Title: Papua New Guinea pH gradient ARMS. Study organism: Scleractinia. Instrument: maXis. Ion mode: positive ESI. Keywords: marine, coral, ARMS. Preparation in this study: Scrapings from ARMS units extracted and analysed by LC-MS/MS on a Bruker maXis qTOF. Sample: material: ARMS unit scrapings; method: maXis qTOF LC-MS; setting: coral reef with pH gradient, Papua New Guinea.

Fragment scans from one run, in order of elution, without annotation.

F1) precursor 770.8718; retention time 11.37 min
#M/Z	RelativeIntensity
637.4791	77
566.8987	50
498.8968	124
430.9127	362
381.6998	46
363.9184	67
362.9254	786
294.9363	157
226.9500	999
158.9621	83

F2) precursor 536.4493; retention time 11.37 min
#M/Z	RelativeIntensity
444.3697	600
388.3134	847
321.2640	531
264.2675	999
183.1151	429
157.1022	484
133.1006	479
123.1170	493
121.1007	850
119.0845	850

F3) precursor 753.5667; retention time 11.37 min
#M/Z	RelativeIntensity
711.3889	579
709.3978	623
686.5966	420
684.6235	456
477.4246	449
362.9262	999
335.2809	464
239.2429	442
226.9482	949
200.9522	471

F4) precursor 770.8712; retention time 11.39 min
#M/Z	RelativeIntensity
634.8581	64
566.8916	65
432.9090	69
430.9088	396
362.9220	577
336.9116	61
295.9299	58
294.9352	124
226.9468	999
158.9611	78

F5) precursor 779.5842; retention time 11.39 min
#M/Z	RelativeIntensity
644.5475	999
458.9886	474
447.8969	706
432.9049	474
292.9799	465
265.9620	517
242.9297	620
226.9413	543
222.1223	483
158.9699	595

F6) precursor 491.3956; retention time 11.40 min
#M/Z	RelativeIntensity
489.2848	636
435.2310	702
403.2323	714
358.1647	702
357.1673	582
321.1334	582
216.9216	626
200.0898	571
158.9624	999
150.1204	593

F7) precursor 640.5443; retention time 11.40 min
#M/Z	RelativeIntensity
637.5209	547
637.4595	631
504.3180	547
437.2262	575
301.0123	575
297.1731	556
283.2546	565
241.1185	547
226.9494	999
200.9527	528

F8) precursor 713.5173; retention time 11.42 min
#M/Z	RelativeIntensity
711.5852	631
627.4459	999
491.3702	611
381.2942	563
239.9574	854
226.9444	980
199.1418	640
174.9333	582
157.0976	572
90.9756	572

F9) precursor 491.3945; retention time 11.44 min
#M/Z	RelativeIntensity
489.5073	569
489.4064	439
431.2968	429
226.9829	619
216.9516	999
200.9818	919
183.0943	479
172.0699	449
158.9869	999
117.0101	449

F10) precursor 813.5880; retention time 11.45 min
#M/Z	RelativeIntensity
401.9890	194
362.9884	276
336.9781	549
269.0132	253
266.0049	330
226.9856	460
200.9846	245
158.9828	273
151.1544	301
150.1497	999

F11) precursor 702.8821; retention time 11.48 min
#M/Z	RelativeIntensity
637.5942	62
498.9660	54
431.9862	73
430.9881	174
363.0320	44
362.9852	503
294.9886	121
227.9890	68
226.9878	999
158.9892	124

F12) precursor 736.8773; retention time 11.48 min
#M/Z	RelativeIntensity
702.9965	280
666.7102	187
566.9803	166
499.9993	148
498.9870	153
430.9871	598
362.9867	415
326.9493	137
226.9874	999
158.9884	524

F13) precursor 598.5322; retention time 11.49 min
#M/Z	RelativeIntensity
565.9455	134
430.9864	140
362.9896	327
283.3112	125
226.9865	999
216.9557	214
200.9828	147
158.9926	251
109.1214	119
92.9793	154

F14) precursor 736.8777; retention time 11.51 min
#M/Z	RelativeIntensity
703.1097	268
635.1057	207
500.0412	188
499.0725	196
431.0583	364
363.0459	428
306.2256	179
295.0371	290
227.0273	999
159.0150	579

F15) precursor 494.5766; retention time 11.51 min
#M/Z	RelativeIntensity
492.7061	344
472.4742	324
460.4541	461
428.4940	454
371.3096	363
357.2578	324
269.0262	584
227.0263	545
209.1479	363
159.0119	999

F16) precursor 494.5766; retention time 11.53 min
#M/Z	RelativeIntensity
492.5603	463
427.3164	443
388.3116	742
291.9167	474
253.0538	484
227.0326	999
218.9967	494
217.0070	494
159.0129	608
148.9908	546

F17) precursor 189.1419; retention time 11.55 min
#M/Z	RelativeIntensity
174.1670	190
173.1698	174
172.1654	125
161.1810	160
160.1631	182
149.1704	559
134.1410	999
132.1084	160
106.9457	136
106.1013	128

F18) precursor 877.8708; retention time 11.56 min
#M/Z	RelativeIntensity
567.0734	285
473.0553	257
470.0845	423
431.0671	500
402.0782	310
363.0498	260
337.0360	199
227.0260	999
159.0193	545
131.0855	205

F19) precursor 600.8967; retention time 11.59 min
#M/Z	RelativeIntensity
598.7963	221
567.0707	289
431.0568	999
363.0443	498
325.3354	209
319.3007	227
295.0567	200
227.0252	978
225.2368	197
159.0150	686

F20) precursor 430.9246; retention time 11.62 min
#M/Z	RelativeIntensity
389.2420	60
294.9933	54
249.0875	55
230.0737	55
226.9908	396
164.9258	55
162.9228	61
159.9901	75
158.9908	999
90.9941	109

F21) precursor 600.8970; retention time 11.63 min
#M/Z	RelativeIntensity
566.9984	145
430.9886	286
404.9957	119
362.9837	405
325.2773	109
294.9875	197
256.9963	110
226.9906	999
158.9898	579
61.0784	114

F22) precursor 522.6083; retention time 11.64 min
#M/Z	RelativeIntensity
520.6804	868
385.2480	657
343.2141	657
202.1453	670
183.0073	683
158.9863	881
150.1434	736
146.1246	815
130.0087	736
77.9018	999

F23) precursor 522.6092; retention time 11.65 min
#M/Z	RelativeIntensity
520.7572	801
519.5397	604
483.5355	593
385.3004	615
309.2635	604
285.2082	703
227.0298	999
201.0152	790
162.0252	615
159.0146	856

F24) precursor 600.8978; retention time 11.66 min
#M/Z	RelativeIntensity
500.0809	118
432.0597	139
431.1160	101
431.0543	395
363.0465	393
333.0236	109
295.0291	270
228.9793	100
227.0259	999
159.0172	219

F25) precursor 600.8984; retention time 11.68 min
#M/Z	RelativeIntensity
567.0759	142
499.0659	170
461.5153	111
431.0569	363
363.0492	365
295.0348	157
227.0262	999
165.1703	133
159.0187	142
150.1827	126

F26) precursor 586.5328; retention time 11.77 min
#M/Z	RelativeIntensity
384.2420	242
227.0243	999
185.1908	269
179.1222	242
175.0045	327
161.1816	287
159.1687	237
159.0170	887
147.1665	327
121.1428	273

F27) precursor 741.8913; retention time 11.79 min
#M/Z	RelativeIntensity
738.8686	266
606.7430	294
402.0725	740
363.0430	259
337.0390	491
269.0659	242
266.0505	999
243.0039	332
227.0289	522
201.0198	522

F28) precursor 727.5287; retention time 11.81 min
#M/Z	RelativeIntensity
686.6950	682
685.6599	464
663.7182	388
662.8409	557
622.1071	366
431.0575	502
337.0388	475
227.0242	999
159.0140	524
141.9848	398

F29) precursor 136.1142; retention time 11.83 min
#M/Z	RelativeIntensity
134.1416	274
122.1331	195
121.1292	999
120.1218	510
119.1120	57
115.0971	59
107.1044	75
106.1013	266
104.0839	58
92.0804	57

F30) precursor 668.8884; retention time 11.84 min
#M/Z	RelativeIntensity
668.8840	225
665.7310	223
647.6372	163
635.0946	217
499.0767	307
463.3461	163
431.0599	453
363.0502	399
227.0281	999
159.0191	315

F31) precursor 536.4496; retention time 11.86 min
#M/Z	RelativeIntensity
445.5303	751
444.5219	547
241.2737	537
197.1977	999
185.1938	726
177.2210	883
161.1876	722
145.1505	631
121.1396	659
119.1256	820

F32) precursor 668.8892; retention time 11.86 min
#M/Z	RelativeIntensity
635.1052	125
567.0826	191
499.0775	132
432.0536	171
431.0609	237
363.0479	295
362.9901	100
329.0175	120
227.0266	999
159.0159	213

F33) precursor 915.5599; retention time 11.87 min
#M/Z	RelativeIntensity
780.8350	272
779.8311	896
567.0813	157
473.0641	181
405.0598	178
363.0516	206
296.0387	256
266.0506	223
227.0279	999
159.0230	150

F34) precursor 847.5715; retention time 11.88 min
#M/Z	RelativeIntensity
845.8143	204
781.8403	586
780.8324	458
779.8258	999
567.0862	201
448.0518	194
363.0493	228
266.0492	330
227.0272	353
201.0173	246

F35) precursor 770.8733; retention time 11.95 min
#M/Z	RelativeIntensity
635.0969	98
499.0742	102
431.0632	405
365.0497	82
364.0544	75
363.0506	671
295.0404	173
227.0279	999
159.0180	107
108.1164	61

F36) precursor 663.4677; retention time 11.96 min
#M/Z	RelativeIntensity
609.6375	310
608.6047	272
607.6022	999
552.5243	410
551.5106	770
538.8372	194
495.4341	893
337.3098	200
264.1773	200
227.0265	294

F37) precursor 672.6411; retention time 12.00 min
#M/Z	RelativeIntensity
669.6674	163
431.0652	158
363.0529	257
329.3594	150
301.3179	153
295.0394	174
266.0526	311
227.0290	999
151.1837	161
130.0307	150

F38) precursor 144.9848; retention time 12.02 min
#M/Z	RelativeIntensity
134.0029	317
132.0054	999
124.0066	302
122.0071	541
105.9882	190
104.9937	71
103.9884	674
75.9616	111

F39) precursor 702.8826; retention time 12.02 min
#M/Z	RelativeIntensity
431.0643	217
364.0550	47
363.0525	311
295.0372	146
228.0306	55
227.0285	999
159.0176	135

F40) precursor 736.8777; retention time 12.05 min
#M/Z	RelativeIntensity
733.8453	229
705.1171	284
635.0901	427
601.6807	278
499.0742	246
431.0610	999
363.0566	361
229.0300	225
227.0288	860
159.0154	236

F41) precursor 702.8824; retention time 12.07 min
#M/Z	RelativeIntensity
700.8147	49
632.8152	42
431.0598	148
363.0505	269
295.0392	152
227.0275	999
159.0161	155

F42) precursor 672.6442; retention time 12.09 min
#M/Z	RelativeIntensity
670.8191	196
363.0778	185
363.0473	309
295.0377	285
266.0491	621
227.0267	999
192.9887	213
162.0750	189
159.0165	333
130.0292	240

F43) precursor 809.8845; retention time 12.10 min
#M/Z	RelativeIntensity
703.1064	88
499.0860	117
470.0839	125
431.0647	114
402.0789	131
363.0457	119
266.0502	101
227.0275	275
150.1774	999
135.1479	181

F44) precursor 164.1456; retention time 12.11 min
#M/Z	RelativeIntensity
162.1996	101
149.1815	378
148.1728	198
147.1664	73
136.1638	244
135.1594	730
134.1531	999
132.1379	86
121.1366	120
120.1325	367

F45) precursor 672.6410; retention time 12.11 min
#M/Z	RelativeIntensity
431.0922	298
402.0953	276
363.0819	585
295.0601	291
267.0771	462
266.0704	921
227.0464	999
201.0327	414
198.0591	365
130.0424	298

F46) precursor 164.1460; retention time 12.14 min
#M/Z	RelativeIntensity
150.1851	103
149.1815	240
148.1754	151
136.1666	135
135.1599	971
134.1523	999
122.1475	103
121.1376	103
120.1312	387
107.1300	113

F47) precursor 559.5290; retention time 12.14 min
#M/Z	RelativeIntensity
557.6542	260
556.7664	225
520.6686	235
333.3817	225
227.0447	759
219.0151	699
217.0107	300
201.0374	220
159.0287	999
121.1529	270

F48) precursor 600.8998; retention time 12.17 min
#M/Z	RelativeIntensity
499.0681	311
434.1243	159
432.0717	227
431.0614	597
365.0627	190
363.0485	765
295.0407	187
247.2171	154
227.0287	999
159.0188	704

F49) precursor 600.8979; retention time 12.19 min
#M/Z	RelativeIntensity
567.0759	111
533.6674	90
499.0758	90
431.0605	469
363.0467	381
347.4107	89
295.0323	148
228.0294	132
227.0286	999
159.0144	296

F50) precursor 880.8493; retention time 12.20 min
#M/Z	RelativeIntensity
745.1161	308
677.1053	572
635.0961	334
609.0847	533
606.1052	581
538.1028	352
499.0707	321
473.0655	339
470.0845	400
227.0263	999

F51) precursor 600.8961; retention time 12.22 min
#M/Z	RelativeIntensity
579.8095	92
567.0797	132
499.0652	91
431.0571	281
364.0555	121
363.0446	126
350.7301	196
228.0333	88
227.0261	999
159.0141	180

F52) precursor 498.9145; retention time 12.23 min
#M/Z	RelativeIntensity
299.0099	59
228.0284	59
227.0253	690
159.0153	999
91.0080	134

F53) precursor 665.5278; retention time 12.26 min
#M/Z	RelativeIntensity
662.8153	141
499.0569	147
431.0492	211
363.0509	373
337.3148	147
327.3456	147
295.0317	184
227.0283	999
216.9911	222
159.0142	400

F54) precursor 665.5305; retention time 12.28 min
#M/Z	RelativeIntensity
662.9820	182
601.6248	160
431.0679	235
422.0452	179
363.0527	321
295.0347	248
266.0511	176
259.0460	168
227.0281	999
159.0163	355

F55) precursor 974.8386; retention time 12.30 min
#M/Z	RelativeIntensity
771.1147	190
635.0999	353
568.0860	214
567.0862	556
499.0744	423
432.0762	168
431.0623	999
363.0478	668
227.0275	565
159.0162	302

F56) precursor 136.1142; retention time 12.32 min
#M/Z	RelativeIntensity
134.1411	238
122.1345	199
121.1302	999
120.1201	576
118.1064	69
107.1112	66
107.0968	69
106.1005	325
103.0894	57
82.0032	85

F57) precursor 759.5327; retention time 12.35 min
#M/Z	RelativeIntensity
693.7556	100
692.7169	520
691.8047	120
691.7069	999
473.0211	146
405.0216	115
383.3529	164
348.1476	100
337.0120	175
227.0090	500

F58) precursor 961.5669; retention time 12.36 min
#M/Z	RelativeIntensity
916.7872	225
915.7717	283
895.8009	184
894.7882	215
893.7987	376
691.7013	174
605.3668	153
295.0132	259
227.0076	999
159.0016	178

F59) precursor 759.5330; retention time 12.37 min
#M/Z	RelativeIntensity
695.6184	149
693.5916	218
692.5906	405
691.5870	999
608.9164	220
430.9539	139
422.9268	140
420.9240	175
226.9718	198
202.9695	140

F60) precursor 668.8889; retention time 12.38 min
#M/Z	RelativeIntensity
666.5855	240
665.6046	193
430.9512	496
365.3267	125
362.9565	416
294.9622	231
227.9722	142
226.9700	999
158.9756	196
117.0790	111
